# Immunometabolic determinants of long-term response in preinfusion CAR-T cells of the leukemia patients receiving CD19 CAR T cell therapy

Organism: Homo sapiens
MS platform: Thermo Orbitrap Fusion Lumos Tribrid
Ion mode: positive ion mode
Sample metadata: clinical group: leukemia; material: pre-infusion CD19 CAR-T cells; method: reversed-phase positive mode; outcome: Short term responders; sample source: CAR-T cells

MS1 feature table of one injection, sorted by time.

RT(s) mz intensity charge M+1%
859 113.034 6.2e5 - -
859 135.945 5.3e5 - -
859 113.107 5.0e5 - -
859 123.117 2.2e5 - -
860 107.950 2.0e5 - -
861 472.444 1.4e6 - -
861 137.132 8.9e5 - -
861 213.923 1.6e5 - -
861 358.068 6.5e5 - -
861 242.202 3.0e5 - -
861 371.124 2.9e5 - -
861 123.117 2.5e5 - -
861 159.065 1.8e5 - -
862 137.132 7.7e5 - -
862 446.121 7.2e5 - -
862 135.945 5.5e5 - -
863 128.951 5.7e5 - -
863 126.055 4.8e5 - -
863 503.108 3.8e5 - -
863 593.158 2.4e5 - -
863 184.986 2.3e5 - -
863 504.108 2.2e5 - -
863 171.101 1.5e5 - -
864 113.964 1.3e6 - -
864 178.286 2.0e5 - -
864 138.066 1.5e5 - -
864 329.005 5.9e5 - -
864 130.050 5.8e5 - -
864 127.039 5.3e5 - -
864 114.055 4.8e5 - -
864 155.082 4.7e5 - -
864 111.117 1.5e5 - -
865 115.050 3.4e5 - -
865 155.070 2.1e5 - -
865 139.050 3.4e5 - -
866 138.055 2.3e5 - -
866 115.075 1.7e5 - -
867 113.034 6.2e5 - -
867 152.071 1.8e5 - -
867 151.075 1.8e5 - -
867 255.232 1.7e5 - -
867 157.122 1.6e5 - -
867 143.082 1.4e6 - -
867 429.089 5.2e5 - -
867 114.055 4.5e5 - -
867 521.137 2.6e5 - -
868 178.284 3.2e5 - -
868 125.096 2.1e5 - -
868 111.055 3.8e5 - -
868 141.091 2.2e5 - -
869 155.107 1.9e5 - -
869 111.044 1.8e5 - -
870 225.043 1.1e6 - -
870 135.945 5.9e5 - -
870 224.068 1.9e5 - -
870 130.050 5.8e5 - -
870 145.068 5.0e5 - -
871 167.055 5.5e5 - -
871 125.036 4.5e5 - -
871 113.034 6.3e5 - -
871 114.055 4.9e5 - -
872 129.066 5.2e5 - -
872 371.129 3.7e5 - -
872 145.050 3.4e5 - -
872 164.057 1.6e5 - -
872 165.066 1.6e5 - -
872 129.055 1.7e5 - -
874 371.079 2.7e5 - -
874 130.050 4.9e5 - -
874 125.036 4.4e5 - -
874 110.009 2.0e5 - -
875 143.034 2.0e5 - -
875 149.045 7.5e5 - -
875 137.071 1.6e5 - -
876 126.055 4.8e5 - -
876 109.101 3.6e5 - -
876 181.159 2.5e5 - -
876 122.019 2.1e5 - -
877 473.445 2.2e5 - -
877 125.060 1.9e5 - -
877 270.242 4.5e5 - -
878 327.008 6.4e5 - -
878 139.050 3.0e5 - -
878 115.039 1.8e5 - -
880 113.034 5.9e5 - -
880 282.051 2.8e5 - -
880 331.002 2.1e5 - -
880 131.052 3.2e5 - -
880 157.086 1.6e5 - -
881 135.945 5.5e5 - -
881 178.286 1.7e5 - -
881 163.940 4.3e5 - -
881 129.127 2.3e5 - -
881 226.043 1.6e5 - -
882 113.034 5.7e5 - -
883 227.022 5.0e5 - -
883 299.079 4.8e5 - -
883 141.055 1.6e5 - -
883 225.061 7.4e5 - -
883 371.074 3.6e5 - -
883 171.138 2.4e5 - -
884 283.048 1.9e5 - -
884 113.034 6.0e5 - -
884 135.945 5.7e5 - -
884 107.085 2.2e5 - -
885 113.107 5.3e5 - -
885 128.071 2.2e5 - -
885 113.023 1.9e5 - -
885 152.047 1.7e5 - -
886 281.051 1.3e6 - -
886 113.964 1.2e6 - -
886 224.063 8.9e5 - -
886 283.030 5.9e5 - -
886 116.966 3.8e5 - -
886 118.943 3.5e5 - -
886 301.059 3.5e5 1 17
887 286.989 2.0e5 - -
887 137.132 8.5e5 - -
887 124.039 5.7e5 - -
887 135.080 1.7e5 - -
888 519.139 8.4e5 - -
888 359.029 3.2e5 - -
888 139.075 3.0e5 - -
888 139.112 2.7e5 - -
888 125.071 2.6e5 - -
888 127.075 2.2e5 - -
888 111.080 1.8e5 - -
889 227.219 1.2e6 - -
889 298.083 7.7e5 - -
889 375.096 5.5e5 - -
889 300.062 5.1e5 - -
889 235.169 3.3e5 - -
889 183.174 2.2e5 - -
889 129.066 4.6e5 - -
889 185.190 1.7e5 - -
890 285.010 5.6e5 - -
890 139.050 3.3e5 - -
890 116.107 1.8e5 - -
890 128.951 4.9e5 - -
891 153.127 9.2e5 - -
891 135.945 5.4e5 - -
891 130.008 4.3e5 - -
891 473.441 2.6e5 - -
891 359.064 2.1e5 - -
892 268.978 6.5e5 - -
892 125.036 4.5e5 - -
892 246.233 3.6e5 - -
892 229.002 3.5e5 - -
892 375.078 2.7e5 - -
892 140.034 1.7e5 - -
892 431.086 1.5e5 - -
892 113.034 6.2e5 - -
892 130.050 5.2e5 - -
892 128.019 3.0e5 - -
892 131.052 2.7e5 - -
893 137.065 2.8e5 - -
893 151.024 1.9e5 - -
893 157.061 1.9e5 - -
